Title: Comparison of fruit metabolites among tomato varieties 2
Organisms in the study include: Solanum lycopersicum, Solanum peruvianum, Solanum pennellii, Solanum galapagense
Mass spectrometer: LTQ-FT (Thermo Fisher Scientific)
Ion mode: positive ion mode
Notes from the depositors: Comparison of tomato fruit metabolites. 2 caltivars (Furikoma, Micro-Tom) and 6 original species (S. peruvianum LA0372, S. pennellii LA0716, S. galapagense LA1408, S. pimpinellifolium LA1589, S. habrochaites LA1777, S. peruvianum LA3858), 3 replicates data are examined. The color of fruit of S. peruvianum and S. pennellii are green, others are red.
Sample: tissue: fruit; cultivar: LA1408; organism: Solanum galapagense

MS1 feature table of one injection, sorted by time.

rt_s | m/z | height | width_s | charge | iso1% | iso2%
2524 | 674.486 | 7.3e3 | 12 | - | - | -
2526 | 380.042 | 6.7e3 | 14 | - | - | -
2526 | 1139.617 | 5.4e3 | 27 | - | - | -
2528 | 1124.641 | 8.1e3 | 20 | - | - | -
2528 | 376.023 | 6.7e3 | 16 | - | - | -
2530 | 810.436 | 1.1e4 | 52 | - | - | -
2535 | 328.249 | 3.4e4 | 7 | - | - | -
2535 | 295.227 | 3.2e4 | 9 | - | - | -
2535 | 607.266 | 1.8e4 | 49 | - | - | -
2535 | 812.547 | 1.7e4 | 68 | - | - | -
2535 | 761.581 | 1.2e4 | 38 | - | - | -
2535 | 812.421 | 1.1e4 | 33 | - | - | -
2535 | 759.592 | 1.1e4 | 57 | - | - | -
2537 | 810.604 | 5.4e4 | 311 | - | - | -
2537 | 919.498 | 5.3e4 | 13 | 1 | 56 | -
2537 | 758.553 | 4.8e4 | 87 | - | - | -
2537 | 309.998 | 2.3e4 | 48 | - | - | -
2537 | 1141.663 | 1.5e4 | 62 | - | - | -
2537 | 311.219 | 1.3e4 | 13 | - | - | -
2537 | 540.603 | 1.3e4 | 16 | - | - | -
2537 | 333.204 | 1.2e4 | 7 | - | - | -
2537 | 540.956 | 6.8e3 | 14 | - | - | -
2541 | 876.608 | 1.4e4 | 22 | - | - | -
2542 | 541.617 | 1.2e4 | 58 | - | - | -
2544 | 266.233 | 2.6e4 | 40 | - | - | -
2544 | 835.537 | 7.0e3 | 20 | - | - | -
2546 | 610.296 | 1.2e4 | 49 | - | - | -
2546 | 345.282 | 1.0e4 | 16 | - | - | -
2546 | 376.050 | 6.4e3 | 30 | - | - | -
2548 | 470.358 | 1.4e4 | 53 | - | - | -
2548 | 818.415 | 1.0e4 | 16 | - | - | -
2548 | 327.272 | 9.1e3 | 33 | - | - | -
2549 | 249.206 | 2.5e4 | 11 | - | - | -
2551 | 382.030 | 1.8e4 | 83 | - | - | -
2551 | 592.450 | 1.3e4 | 7 | - | - | -
2551 | 142.098 | 1.2e4 | 14 | - | - | -
2553 | 540.939 | 1.3e4 | 47 | - | - | -
2553 | 579.270 | 7.0e3 | 25 | - | - | -
2553 | 376.023 | 5.8e3 | 11 | - | - | -
2555 | 308.001 | 2.3e4 | 82 | - | - | -
2557 | 381.036 | 2.7e4 | 19 | - | - | -
2557 | 235.175 | 9.6e3 | 57 | - | - | -
2557 | 611.278 | 7.6e3 | 19 | - | - | -
2557 | 380.041 | 7.2e3 | 29 | - | - | -
2557 | 1124.646 | 7.2e3 | 28 | - | - | -
2558 | 1120.734 | 1.2e4 | 31 | - | - | -
2558 | 810.383 | 1.2e4 | 12 | 1 | 56 | -
2558 | 785.573 | 1.2e4 | 93 | - | - | -
2558 | 142.098 | 1.1e4 | 15 | - | - | -
2558 | 540.956 | 6.5e3 | 27 | - | - | -
2562 | 540.604 | 1.9e4 | 25 | - | - | -
2562 | 236.178 | 5.9e3 | 14 | - | - | -
2564 | 266.233 | 2.0e4 | 16 | - | - | -
2565 | 943.640 | 1.3e4 | 15 | - | - | -
2565 | 785.609 | 7.5e3 | 33 | - | - | -
2565 | 610.214 | 5.8e3 | 17 | - | - | -
2567 | 810.884 | 1.0e4 | 31 | - | - | -
2570 | 540.604 | 1.5e4 | 33 | - | - | -
2570 | 818.917 | 1.2e4 | 22 | - | - | -
2570 | 469.346 | 8.5e3 | 37 | - | - | -
2570 | 810.938 | 7.6e3 | 11 | - | - | -
2572 | 309.998 | 2.2e4 | 16 | - | - | -
2572 | 789.551 | 1.3e4 | 24 | - | - | -
2573 | 772.569 | 1.3e4 | 26 | - | - | -
2573 | 345.283 | 9.8e3 | 14 | - | - | -
2573 | 496.313 | 5.5e3 | 9 | - | - | -
2575 | 379.040 | 7.7e4 | 11 | - | - | -
2575 | 559.459 | 3.2e4 | 11 | 1 | 42 | -
2575 | 496.353 | 1.5e4 | 16 | - | - | -
2575 | 1105.622 | 1.1e4 | 16 | - | - | -
2575 | 142.098 | 9.9e3 | 52 | - | - | -
2575 | 609.241 | 8.0e3 | 33 | - | - | -
2576 | 788.548 | 2.3e4 | 50 | - | - | -
2576 | 273.076 | 1.2e4 | 26 | - | - | -
2576 | 1101.660 | 1.1e4 | 14 | - | - | -
2578 | 496.333 | 7.9e4 | 17 | 1 | 23 | -
2579 | 266.233 | 2.9e4 | 17 | - | - | -
2579 | 1104.617 | 2.2e4 | 19 | - | - | -
2579 | 380.043 | 6.2e3 | 12 | - | - | -
2584 | 943.641 | 1.3e4 | 21 | - | - | -
2586 | 759.545 | 1.0e4 | 16 | - | - | -
2586 | 810.450 | 7.1e3 | 12 | - | - | -
2588 | 759.557 | 1.4e4 | 76 | - | - | -
2588 | 810.383 | 1.1e4 | 13 | - | - | -
2588 | 954.645 | 6.5e3 | 12 | - | - | -
2591 | 266.233 | 2.3e4 | 31 | - | - | -
2591 | 1132.744 | 1.4e4 | 53 | - | - | -
2591 | 938.549 | 8.2e3 | 18 | - | - | -
2591 | 235.241 | 3.8e3 | 14 | - | - | -
2593 | 468.421 | 1.5e4 | 14 | - | - | -
2593 | 327.272 | 1.1e4 | 17 | - | - | -
2595 | 522.365 | 7.4e3 | 16 | - | - | -
2597 | 522.348 | 2.5e4 | 13 | - | - | -
2597 | 853.480 | 1.3e4 | 13 | - | - | -
2597 | 810.884 | 1.3e4 | 13 | - | - | -
2597 | 777.526 | 8.2e3 | 32 | - | - | -
2598 | 308.001 | 2.0e4 | 9 | - | - | -
2598 | 975.548 | 1.2e4 | 39 | - | - | -
2598 | 607.267 | 1.0e4 | 19 | - | - | -
2598 | 378.139 | 6.4e3 | 13 | - | - | -
2600 | 956.566 | 1.4e4 | 47 | - | - | -
2600 | 852.812 | 1.2e4 | 22 | - | - | -
2602 | 376.023 | 7.7e3 | 14 | - | - | -
2604 | 613.503 | 1.6e4 | 34 | - | - | -
2604 | 1495.766 | 1.1e4 | 25 | - | - | -
2604 | 273.076 | 1.0e4 | 66 | - | - | -
2604 | 376.051 | 6.4e3 | 23 | - | - | -
2604 | 380.043 | 5.7e3 | 18 | - | - | -
2606 | 957.068 | 2.4e4 | 30 | - | - | -
2606 | 1120.735 | 1.5e4 | 44 | - | - | -
2606 | 954.590 | 1.5e4 | 30 | 1 | 57 | -
2606 | 775.568 | 1.2e4 | 45 | - | - | -
2607 | 758.588 | 1.7e4 | 30 | - | - | -
2609 | 757.528 | 1.5e4 | 34 | - | - | -
2609 | 496.259 | 1.1e4 | 56 | - | - | -
2609 | 1118.685 | 1.0e4 | 25 | - | - | -
2609 | 469.346 | 5.8e3 | 14 | - | - | -
2611 | 1119.735 | 3.8e4 | 78 | - | - | -
2611 | 613.494 | 3.6e4 | 41 | - | - | -
2611 | 488.273 | 3.3e4 | 64 | 2 | 53 | -
2611 | 309.998 | 2.1e4 | 23 | - | - | -
2611 | 1279.214 | 1.7e4 | 38 | 2 | 96 | -
2611 | 610.215 | 1.1e4 | 34 | - | - | -
2613 | 775.519 | 4.7e4 | 50 | 1 | 52 | -
2613 | 853.147 | 2.3e4 | 48 | - | - | -
2613 | 655.517 | 1.4e4 | 16 | - | - | -
2613 | 818.416 | 9.7e3 | 7 | - | - | -
2615 | 814.563 | 1.4e4 | 111 | - | - | -
2615 | 470.358 | 1.3e4 | 9 | - | - | -
2615 | 595.474 | 1.1e4 | 36 | - | - | -
2615 | 378.020 | 9.4e3 | 16 | - | - | -
2616 | 613.472 | 7.5e4 | 50 | 1 | 50 | -
2616 | 939.601 | 5.4e4 | 47 | 1 | 27 | -
2616 | 295.225 | 5.2e4 | 11 | - | - | -
2616 | 937.565 | 3.8e4 | 47 | 1 | 64 | 26
2616 | 308.001 | 2.5e4 | 72 | - | - | -
2616 | 954.591 | 1.8e4 | 16 | - | - | -
2616 | 1103.709 | 1.6e4 | 81 | - | - | -
2616 | 959.574 | 1.6e4 | 29 | - | - | -
2618 | 1118.732 | 6.1e4 | 95 | - | - | -
2618 | 1101.698 | 5.8e4 | 1280 | - | - | -
2618 | 903.504 | 5.4e4 | 12 | 1 | 47 | -
2618 | 266.233 | 2.9e4 | 7 | - | - | -
2618 | 381.036 | 2.8e4 | 30 | - | - | -
2618 | 775.555 | 2.5e4 | 34 | 1 | 45 | -
2618 | 784.557 | 1.9e4 | 16 | - | - | -
2618 | 1101.662 | 1.5e4 | 16 | - | - | -
2618 | 335.259 | 1.5e4 | 31 | - | - | -
2618 | 239.212 | 1.1e4 | 9 | - | - | -
2618 | 540.938 | 1.1e4 | 36 | - | - | -
2618 | 938.622 | 8.2e3 | 14 | - | - | -
2620 | 198.186 | 1.0e4 | 21 | - | - | -
2620 | 810.383 | 1.0e4 | 18 | - | - | -
2622 | 740.528 | 9.1e3 | 19 | - | - | -
2622 | 143.118 | 7.8e3 | 16 | - | - | -
2623 | 309.998 | 1.9e4 | 27 | - | - | -
2627 | 654.513 | 2.7e4 | 41 | - | - | -
2629 | 381.036 | 2.9e4 | 13 | - | - | -
2629 | 488.775 | 1.9e4 | 18 | - | - | -
2629 | 955.595 | 9.3e3 | 11 | - | - | -
2629 | 615.480 | 8.5e3 | 14 | - | - | -
2631 | 610.263 | 9.6e3 | 55 | - | - | -
2632 | 376.023 | 5.1e3 | 16 | - | - | -
2636 | 853.499 | 1.1e4 | 13 | - | - | -
2636 | 609.310 | 6.0e3 | 23 | - | - | -
2640 | 540.939 | 1.4e4 | 36 | - | - | -
2640 | 1278.709 | 8.8e3 | 11 | - | - | -
2640 | 469.346 | 7.4e3 | 16 | - | - | -
2640 | 833.522 | 6.8e3 | 9 | - | - | -
2641 | 540.957 | 5.9e3 | 13 | - | - | -
2641 | 810.450 | 5.3e3 | 18 | - | - | -
2643 | 773.593 | 1.2e4 | 70 | - | - | -
2645 | 728.528 | 2.8e4 | 106 | - | - | -
2645 | 943.642 | 2.3e4 | 50 | - | - | -
2645 | 812.547 | 1.0e4 | 25 | - | - | -
2647 | 249.206 | 2.3e4 | 70 | - | - | -
2647 | 382.030 | 1.9e4 | 82 | - | - | -
2647 | 1118.688 | 1.1e4 | 44 | - | - | -
2647 | 1124.648 | 9.1e3 | 14 | - | - | -
2647 | 377.047 | 7.0e3 | 32 | - | - | -
2647 | 786.578 | 6.8e3 | 18 | - | - | -
2649 | 309.998 | 2.2e4 | 29 | - | - | -
2649 | 425.291 | 2.1e4 | 16 | - | - | -
2651 | 266.233 | 2.4e4 | 64 | - | - | -
2651 | 781.586 | 2.2e4 | 66 | - | - | -
2651 | 540.604 | 1.2e4 | 23 | - | - | -
2651 | 1102.666 | 8.2e3 | 41 | - | - | -
2652 | 379.040 | 7.6e4 | 9 | 1 | 12 | -
2652 | 1120.736 | 1.2e4 | 31 | - | - | -
2652 | 810.938 | 9.1e3 | 41 | - | - | -
2652 | 619.493 | 4.0e3 | 13 | - | - | -
2654 | 541.619 | 9.1e3 | 20 | - | - | -
2658 | 378.020 | 5.8e3 | 26 | - | - | -
2659 | 729.532 | 1.5e4 | 60 | - | - | -
2659 | 810.437 | 1.0e4 | 48 | - | - | -
2659 | 541.274 | 9.2e3 | 50 | - | - | -
2659 | 787.601 | 8.9e3 | 33 | - | - | -
2659 | 376.050 | 6.6e3 | 46 | - | - | -
2659 | 540.956 | 5.2e3 | 35 | - | - | -
2661 | 736.496 | 1.9e4 | 44 | - | - | -
